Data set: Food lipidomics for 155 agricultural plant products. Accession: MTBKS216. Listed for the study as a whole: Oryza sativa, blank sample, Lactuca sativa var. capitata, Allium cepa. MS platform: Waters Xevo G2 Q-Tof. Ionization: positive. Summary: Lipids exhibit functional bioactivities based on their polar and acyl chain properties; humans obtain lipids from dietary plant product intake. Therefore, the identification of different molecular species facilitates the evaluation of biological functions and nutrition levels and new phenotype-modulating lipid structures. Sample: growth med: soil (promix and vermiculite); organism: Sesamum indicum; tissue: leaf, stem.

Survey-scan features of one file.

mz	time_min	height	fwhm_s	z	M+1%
1279.358	8.80	4.8e2	2	-	-
714.500	8.80	4.4e2	8	-	-
929.836	8.80	4.1e2	2	-	-
147.931	8.80	8.2e2	12	-	-
968.868	8.80	7.7e2	3	-	-
877.801	8.80	7.4e2	1	-	-
1114.762	8.80	6.1e2	1	-	-
167.033	8.80	4.0e2	6	-	-
111.095	8.80	4.0e2	2	-	-
748.622	8.80	3.2e2	1	-	-
128.109	8.80	3.0e2	2	-	-
118.087	8.80	2.9e2	4	-	-
679.626	8.80	2.8e2	2	-	-
865.804	8.81	6.6e2	3	-	-
888.798	8.81	4.9e2	4	-	-
1066.923	8.81	4.8e2	1	-	-
826.795	8.81	4.6e2	1	-	-
969.853	8.81	6.4e2	4	-	-
1028.857	8.81	4.4e2	4	-	-
171.149	8.81	4.1e2	4	-	-
866.824	8.81	3.6e2	4	-	-
392.297	8.81	3.6e2	4	-	-
952.807	8.82	7.2e2	4	-	-
1092.922	8.82	4.8e2	6	1	49
219.176	8.82	4.5e2	1	-	-
954.835	8.82	3.5e2	4	-	-
758.593	8.82	3.0e2	4	-	-
780.556	8.82	2.9e2	7	-	-
966.852	8.82	2.7e2	4	-	-
1004.850	8.83	1.4e3	7	-	-
968.845	8.83	6.0e2	5	-	-
1036.882	8.83	4.0e2	6	-	-
953.834	8.83	3.4e2	3	-	-
891.816	8.84	1.3e3	4	1	78
852.793	8.84	1.3e3	6	1	32
678.618	8.84	9.0e2	5	-	-
183.149	8.84	7.5e2	2	-	-
888.809	8.84	3.8e2	4	-	-
1043.838	8.84	3.3e2	3	-	-
1140.000	8.84	2.7e2	3	-	-
750.621	8.85	1.5e3	6	-	-
1138.974	8.85	6.3e2	4	-	-
1066.960	8.85	5.0e2	7	-	-
1037.925	8.85	4.5e2	3	-	-
1096.929	8.85	2.8e2	5	-	-
1113.757	8.86	1.1e3	4	-	-
1027.846	8.86	8.1e2	7	-	-
1111.766	8.86	7.5e2	3	-	-
920.847	8.86	5.6e2	3	-	-
1028.830	8.86	4.5e2	6	-	-
784.578	8.86	4.1e2	4	-	-
301.220	8.86	3.3e2	6	-	-
1050.923	8.87	1.2e3	5	1	80
1005.869	8.87	1.2e3	6	-	-
879.804	8.87	4.8e2	4	-	-
1048.921	8.87	2.8e2	3	-	-
1006.854	8.88	7.2e2	6	-	-
1112.756	8.88	5.6e2	5	-	-
1093.933	8.88	4.8e2	3	-	-
1049.884	8.88	4.5e2	5	-	-
219.170	8.88	4.4e2	3	-	-
864.796	8.88	3.6e2	3	-	-
1139.982	8.88	4.4e2	4	-	-
920.822	8.88	3.2e2	3	-	-
1049.905	8.88	3.2e2	5	-	-
897.563	8.89	5.1e2	2	2	104
171.153	8.89	4.4e2	2	-	-
1218.391	8.89	4.0e2	2	-	-
706.656	8.89	3.8e2	5	-	-
545.502	8.89	3.7e2	3	-	-
1217.391	8.89	3.2e2	3	-	-
749.615	8.90	1.4e3	2	-	-
125.109	8.90	5.9e2	3	-	-
1051.914	8.90	4.7e2	1	-	-
338.342	8.90	3.4e2	5	-	-
914.821	8.90	2.8e2	2	-	-
188.957	8.90	8.0e2	6	-	-
790.739	8.91	8.1e2	5	1	51
836.729	8.91	5.5e2	3	1	50
919.856	8.91	5.3e2	2	1	54
545.509	8.91	2.8e2	3	-	-
409.379	8.91	1.2e3	5	-	-
838.786	8.91	1.1e3	4	-	-
904.836	8.91	1.0e3	2	-	-
537.441	8.92	7.5e2	3	-	-
190.957	8.92	6.8e2	12	-	-
758.572	8.92	5.2e2	4	-	-
992.853	8.92	4.7e2	3	-	-
1113.768	8.92	3.7e2	2	-	-
395.369	8.92	3.6e2	4	-	-
947.854	8.92	3.1e2	2	-	-
952.832	8.92	1.0e3	2	-	-
678.624	8.92	7.8e2	3	-	-
894.544	8.92	4.5e2	3	-	-
1115.759	8.92	4.2e2	2	-	-
199.170	8.92	3.2e2	2	-	-
139.125	8.92	3.0e2	1	-	-
945.865	8.92	2.9e2	2	-	-
1029.850	8.92	2.8e2	2	-	-
690.614	8.92	8.1e2	2	-	-
1005.858	8.92	7.2e2	2	-	-
881.762	8.92	4.6e2	1	-	-
893.548	8.92	4.5e2	2	-	-
142.122	8.92	3.2e2	2	-	-
872.580	8.93	1.6e3	5	1	39
918.830	8.93	1.5e3	4	-	-
1048.896	8.93	4.7e2	2	-	-
690.490	8.93	3.9e2	2	-	-
993.879	8.93	3.0e2	5	-	-
536.437	8.93	9.9e2	15	-	-
1165.188	8.93	5.2e2	4	-	-
919.821	8.93	3.8e2	2	-	-
1001.881	8.93	3.4e2	3	-	-
894.522	8.93	3.2e2	4	-	-
824.779	8.93	3.1e2	2	-	-
111.090	8.94	8.4e2	3	-	-
149.933	8.94	6.2e2	8	-	-
151.126	8.94	3.3e2	4	-	-
170.128	8.94	8.4e2	3	-	-
149.020	8.94	5.1e2	1	-	-
171.150	8.94	4.3e2	3	-	-
920.839	8.94	4.2e2	2	-	-
995.857	8.94	2.9e2	3	-	-
893.532	8.95	5.2e2	1	-	-
427.378	8.95	5.1e2	3	-	-
890.544	8.95	3.8e2	2	-	-
167.035	8.95	3.5e2	6	-	-
916.825	8.95	3.3e2	5	-	-
1000.896	8.95	3.2e2	3	1	99
878.798	8.95	1.5e3	2	1	44
111.093	8.95	5.7e2	5	-	-
886.580	8.95	4.3e2	1	-	-
209.081	8.95	3.8e2	1	-	-
855.725	8.95	3.6e2	2	-	-
1166.681	8.95	3.0e2	1	-	-
183.148	8.96	4.0e2	4	-	-
759.577	8.96	3.1e2	3	-	-
691.611	8.96	4.5e2	2	-	-
879.822	8.96	4.3e2	3	-	-
723.477	8.96	3.9e2	2	-	-
892.538	8.96	3.4e2	2	-	-
887.550	8.96	3.1e2	2	-	-
918.846	8.96	9.5e2	2	-	-
1165.685	8.96	6.8e2	3	-	-
943.824	8.96	5.8e2	1	-	-
691.625	8.96	3.7e2	2	-	-
952.822	8.97	1.2e3	2	-	-
690.620	8.97	4.9e2	2	-	-
692.634	8.97	4.0e2	2	-	-
824.766	8.97	4.0e2	2	-	-
887.080	8.97	4.0e2	4	-	-
392.282	8.97	3.1e2	4	-	-
1164.706	8.97	3.0e2	2	-	-
139.124	8.97	3.0e2	3	-	-
756.543	8.97	2.9e2	5	-	-
169.132	8.97	6.3e2	2	-	-
946.856	8.97	5.8e2	4	-	-
1063.905	8.97	5.4e2	2	-	-
151.122	8.97	3.2e2	3	-	-
279.169	8.97	3.1e2	1	-	-
907.752	8.98	5.2e2	2	-	-
427.386	8.98	5.0e2	3	-	-
301.214	8.98	3.9e2	5	-	-
1018.887	8.98	3.1e2	6	-	-
878.810	8.98	1.1e3	2	-	-
395.367	8.98	3.5e2	2	-	-
537.433	8.98	3.4e2	3	-	-
944.852	8.99	1.2e3	5	-	-
943.847	8.99	1.0e3	4	-	-
170.131	8.99	8.4e2	2	-	-
886.573	8.99	5.3e2	3	-	-
888.076	8.99	3.4e2	2	-	-
1064.900	8.99	3.1e2	2	-	-
850.802	8.99	3.0e2	4	-	-
953.829	8.99	1.5e3	7	-	-
928.817	8.99	3.8e2	2	-	-
980.822	8.99	2.8e2	2	-	-
391.283	9.00	1.3e3	12	-	-
908.756	9.00	3.7e2	2	-	-
995.905	9.00	3.2e2	3	-	-
784.578	9.00	2.8e2	3	-	-
865.815	9.00	6.3e2	3	-	-
171.150	9.00	5.1e2	5	-	-
993.862	9.00	5.1e2	1	-	-
864.801	9.00	4.9e2	5	-	-
839.783	9.00	4.9e2	6	-	-
1006.876	9.00	4.0e2	1	-	-
954.848	9.00	3.5e2	4	-	-
952.822	9.00	1.7e3	3	-	-
877.790	9.00	1.2e3	2	-	-
907.786	9.00	3.3e2	3	-	-
760.595	9.00	2.8e2	2	-	-
546.510	9.01	2.9e2	4	-	-
392.294	9.01	3.8e2	4	-	-
855.695	9.01	3.2e2	3	-	-
929.836	9.02	8.2e2	2	-	-
398.388	9.02	7.3e2	5	-	-
945.860	9.02	6.0e2	5	-	-
694.640	9.02	5.6e2	2	-	-
139.119	9.02	4.9e2	3	-	-
714.504	9.02	3.7e2	3	-	-
129.106	9.02	3.7e2	2	-	-
546.521	9.02	3.6e2	3	-	-
1126.884	9.02	3.2e2	3	-	-
167.030	9.02	2.8e2	2	-	-
545.508	9.02	1.0e3	5	-	-
706.641	9.02	8.3e2	3	1	42
427.377	9.02	3.6e2	2	-	-
864.813	9.03	5.8e2	3	-	-
994.889	9.03	5.1e2	6	-	-
537.441	9.03	4.6e2	3	-	-
301.219	9.03	4.0e2	2	-	-
114.093	9.03	3.8e2	3	-	-
207.158	9.03	3.7e2	3	-	-
358.368	9.03	3.1e2	3	-	-
1037.910	9.03	2.8e2	3	-	-
931.849	9.04	4.5e2	4	-	-
734.671	9.04	3.1e2	7	-	-
929.826	9.04	1.3e3	3	-	-
190.956	9.04	9.6e2	2	-	-
893.540	9.04	6.2e2	3	-	-
171.145	9.04	3.5e2	4	-	-
782.570	9.04	3.1e2	4	-	-
169.134	9.05	9.6e2	12	-	-
940.825	9.05	6.3e2	2	-	-
864.787	9.05	5.6e2	3	-	-
905.813	9.05	4.8e2	2	-	-
890.820	9.05	4.3e2	3	-	-
149.932	9.05	6.3e2	10	-	-
780.552	9.05	4.1e2	2	-	-
155.121	9.05	3.4e2	2	-	-
908.769	9.05	3.2e2	3	-	-
970.885	9.05	2.9e2	3	-	-
410.386	9.06	6.1e2	4	-	-
125.108	9.06	4.1e2	4	-	-
1112.739	9.06	3.2e2	2	-	-
865.772	9.06	4.7e2	2	-	-
170.123	9.06	4.3e2	4	-	-
338.332	9.06	3.0e2	2	-	-
941.848	9.07	8.1e2	3	-	-
537.428	9.07	7.8e2	2	-	-
170.134	9.07	5.0e2	2	-	-
1139.991	9.07	4.3e2	2	-	-
1051.909	9.07	3.6e2	4	1	90
694.644	9.07	3.5e2	2	-	-
142.124	9.07	3.9e2	3	-	-
537.458	9.07	2.9e2	3	-	-
191.180	9.07	2.8e2	3	-	-
392.290	9.07	2.7e2	2	-	-
188.959	9.08	7.9e2	5	-	-
1050.918	9.08	7.7e2	3	-	-
940.828	9.08	7.4e2	1	-	-
151.116	9.08	5.6e2	1	-	-
545.494	9.08	5.1e2	2	-	-
714.515	9.08	5.1e2	3	-	-
989.870	9.09	4.6e2	3	-	-
707.652	9.09	5.3e2	3	-	-
1078.934	9.09	4.5e2	1	-	-
852.794	9.09	3.0e2	5	-	-
941.808	9.09	2.8e2	2	-	-
716.506	9.09	2.7e2	5	-	-
1065.936	9.10	1.6e3	5	-	-
1094.948	9.10	6.5e2	1	-	-
1113.740	9.10	3.9e2	2	-	-
397.387	9.10	6.7e2	2	-	-
944.860	9.10	6.0e2	2	-	-
865.794	9.10	5.4e2	3	-	-
796.730	9.10	3.2e2	3	-	-
301.219	9.10	3.0e2	2	-	-
537.436	9.10	3.9e2	5	-	-
429.357	9.10	3.6e2	1	-	-
758.572	9.11	4.4e2	6	-	-
690.505	9.11	3.1e2	2	-	-
943.835	9.11	6.1e2	3	1	91
890.810	9.11	5.0e2	2	-	-
1051.925	9.11	3.8e2	3	-	-
139.122	9.11	3.3e2	6	-	-
945.866	9.11	3.2e2	2	-	-
1036.888	9.11	2.8e2	3	-	-
183.148	9.12	4.0e2	4	-	-
852.810	9.12	3.2e2	2	-	-
1049.898	9.12	3.0e2	2	-	-
137.107	9.12	2.9e2	1	-	-
931.858	9.12	4.5e2	2	-	-
864.802	9.12	3.8e2	2	-	-
190.957	9.13	7.9e2	2	-	-
969.856	9.13	5.5e2	2	-	-
931.841	9.13	4.7e2	5	-	-
872.570	9.13	1.5e3	16	1	28
170.129	9.13	9.5e2	9	-	-
147.931	9.13	8.5e2	11	-	-
125.107	9.13	3.9e2	2	-	-
155.119	9.13	3.5e2	3	-	-
338.338	9.13	3.1e2	3	-	-
706.650	9.14	9.8e2	3	-	-
956.856	9.14	4.3e2	2	-	-
199.173	9.14	2.9e2	3	-	-
188.957	9.14	9.5e2	3	-	-
784.577	9.14	4.6e2	2	-	-
279.157	9.14	3.4e2	3	-	-
873.562	9.14	4.8e2	1	-	-
171.146	9.14	4.5e2	1	-	-
945.856	9.14	4.0e2	2	-	-
536.440	9.15	1.0e3	6	-	-
151.126	9.15	4.4e2	2	-	-
876.788	9.15	4.2e2	2	-	-
149.024	9.15	9.2e2	20	-	-
782.574	9.15	6.2e2	1	-	-
870.785	9.15	6.0e2	2	-	-
1049.905	9.15	4.7e2	1	-	-
954.847	9.15	4.3e2	2	-	-
971.879	9.15	4.1e2	3	-	-
707.638	9.15	2.8e2	3	-	-
916.833	9.15	2.8e2	2	-	-
830.799	9.16	7.1e2	3	-	-
870.816	9.16	6.8e2	3	-	-
1352.362	9.16	5.4e2	1	1	73
878.797	9.16	4.9e2	3	-	-
943.848	9.16	4.4e2	2	-	-
1025.877	9.16	3.8e2	2	-	-
1020.894	9.16	6.4e2	2	-	-
171.152	9.16	5.1e2	2	-	-
869.807	9.16	4.8e2	2	-	-
833.723	9.16	2.9e2	2	-	-
410.387	9.17	8.4e2	4	1	26
129.100	9.17	6.7e2	2	-	-
970.873	9.17	5.3e2	2	-	-
392.283	9.17	2.8e2	3	-	-
111.093	9.17	9.0e2	2	-	-
410.380	9.17	6.8e2	3	-	-
873.589	9.17	6.0e2	6	-	-
738.715	9.17	5.8e2	2	1	59
427.377	9.17	4.5e2	3	-	-
857.790	9.18	3.9e2	3	-	-
1004.862	9.18	3.9e2	2	-	-
1154.219	9.18	3.9e2	6	1	33
916.808	9.18	2.8e2	2	-	-
929.805	9.18	8.2e2	3	-	-
1006.890	9.18	5.2e2	1	-	-
969.861	9.18	3.3e2	2	-	-
1350.381	9.18	2.8e2	4	1	126
980.872	9.18	1.0e3	3	-	-
995.869	9.18	3.2e2	1	-	-
1020.883	9.19	7.0e2	3	1	52
756.550	9.19	3.3e2	2	-	-
1350.352	9.19	3.1e2	2	-	-
872.577	9.19	1.1e3	2	-	-
870.801	9.19	6.6e2	2	-	-
1021.931	9.19	3.7e2	1	-	-
1353.350	9.19	3.5e2	2	-	-
191.180	9.19	3.4e2	3	-	-
392.288	9.19	3.2e2	1	-	-
1068.727	9.19	2.7e2	2	-	-
930.837	9.20	5.3e2	1	-	-
838.801	9.20	3.7e2	2	-	-
928.849	9.20	1.1e3	2	-	-
217.198	9.20	7.7e2	2	-	-
966.825	9.20	3.5e2	2	-	-
1067.750	9.20	2.9e2	3	-	-
149.932	9.21	8.8e2	14	-	-
879.779	9.21	5.9e2	2	-	-
537.438	9.21	4.3e2	6	-	-
114.091	9.21	3.2e2	4	-	-
167.035	9.21	3.8e2	2	-	-
125.105	9.21	3.2e2	5	-	-
151.119	9.21	2.9e2	5	-	-
429.377	9.21	2.8e2	4	-	-
155.112	9.22	4.3e2	2	-	-
784.582	9.22	2.9e2	3	-	-
391.280	9.22	1.5e3	9	1	31
1020.898	9.22	6.5e2	5	1	45
1034.876	9.22	6.3e2	3	-	-
738.707	9.22	5.9e2	4	-	-
682.658	9.22	4.7e2	2	1	42
708.653	9.22	4.1e2	2	-	-
852.796	9.22	1.3e3	2	-	-
170.127	9.22	7.7e2	5	-	-
929.861	9.22	3.4e2	2	-	-
827.665	9.23	1.2e3	5	-	-
994.857	9.23	1.0e3	3	-	-
828.681	9.23	5.1e2	3	-	-
956.863	9.23	5.0e2	3	-	-
1067.728	9.23	3.3e2	1	-	-
692.528	9.23	2.8e2	2	-	-
680.630	9.23	1.6e3	3	1	39
383.365	9.23	1.1e3	5	1	38
758.553	9.23	6.9e2	5	-	-
902.812	9.23	3.4e2	3	-	-
829.662	9.23	3.4e2	3	-	-
156.137	9.23	2.7e2	2	-	-
980.827	9.24	5.6e2	2	-	-
199.168	9.24	4.4e2	4	-	-
183.147	9.24	3.8e2	3	-	-
191.182	9.24	3.1e2	2	-	-
966.840	9.24	8.2e2	2	1	45
980.851	9.24	7.1e2	3	-	-
982.869	9.24	6.1e2	1	-	-
428.381	9.24	3.5e2	2	-	-
747.603	9.24	2.7e2	3	-	-
781.548	9.24	2.7e2	1	-	-
